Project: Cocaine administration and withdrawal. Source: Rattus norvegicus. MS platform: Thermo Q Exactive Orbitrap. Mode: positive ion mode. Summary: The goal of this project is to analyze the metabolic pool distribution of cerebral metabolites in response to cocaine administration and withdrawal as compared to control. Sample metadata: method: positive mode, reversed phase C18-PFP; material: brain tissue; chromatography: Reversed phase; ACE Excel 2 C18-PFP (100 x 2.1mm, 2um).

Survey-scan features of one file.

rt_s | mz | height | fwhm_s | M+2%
87 | 247.1 | 2.9e4 | 3 | -
87 | 420.0 | 2.6e4 | 2 | -
87 | 184.2 | 2.6e4 | 19 | -
87 | 346.1 | 4.0e4 | 3 | -
87 | 406.8 | 1.2e5 | 3 | -
87 | 446.0 | 6.9e4 | 2 | -
87 | 511.8 | 4.8e4 | 3 | -
87 | 501.1 | 4.8e4 | 2 | -
87 | 503.2 | 4.2e4 | 2 | -
87 | 245.1 | 4.1e4 | 4 | -
88 | 86.2 | 1.3e5 | 2 | -
88 | 191.9 | 1.0e5 | 2 | -
88 | 223.9 | 6.8e4 | 3 | -
88 | 700.0 | 5.4e4 | 2 | -
88 | 476.5 | 3.4e4 | 2 | -
88 | 406.3 | 8.0e4 | 2 | -
88 | 299.8 | 7.1e4 | 2 | -
88 | 237.2 | 5.0e4 | 2 | -
88 | 238.1 | 3.9e4 | 2 | -
89 | 98.0 | 3.4e4 | 12 | -
89 | 414.2 | 3.2e4 | 2 | -
89 | 204.2 | 3.1e4 | 11 | -
89 | 235.2 | 3.0e4 | 2 | -
89 | 397.1 | 2.9e4 | 2 | -
90 | 566.9 | 7.4e4 | 3 | -
90 | 440.0 | 4.3e4 | 2 | -
90 | 191.2 | 3.6e4 | 1 | -
90 | 215.3 | 2.8e4 | 2 | -
90 | 176.2 | 7.6e4 | 1 | -
90 | 83.0 | 2.9e4 | 5 | -
90 | 664.9 | 2.6e4 | 2 | -
90 | 431.1 | 1.2e5 | 2 | 9
90 | 804.5 | 1.2e5 | 2 | 15
90 | 138.2 | 9.1e4 | 2 | -
90 | 699.9 | 6.7e4 | 2 | -
90 | 207.9 | 3.4e4 | 2 | -
90 | 329.0 | 2.8e4 | 4 | -
90 | 819.9 | 2.7e4 | 2 | -
91 | 564.7 | 1.1e5 | 1 | -
91 | 248.2 | 3.2e4 | 2 | -
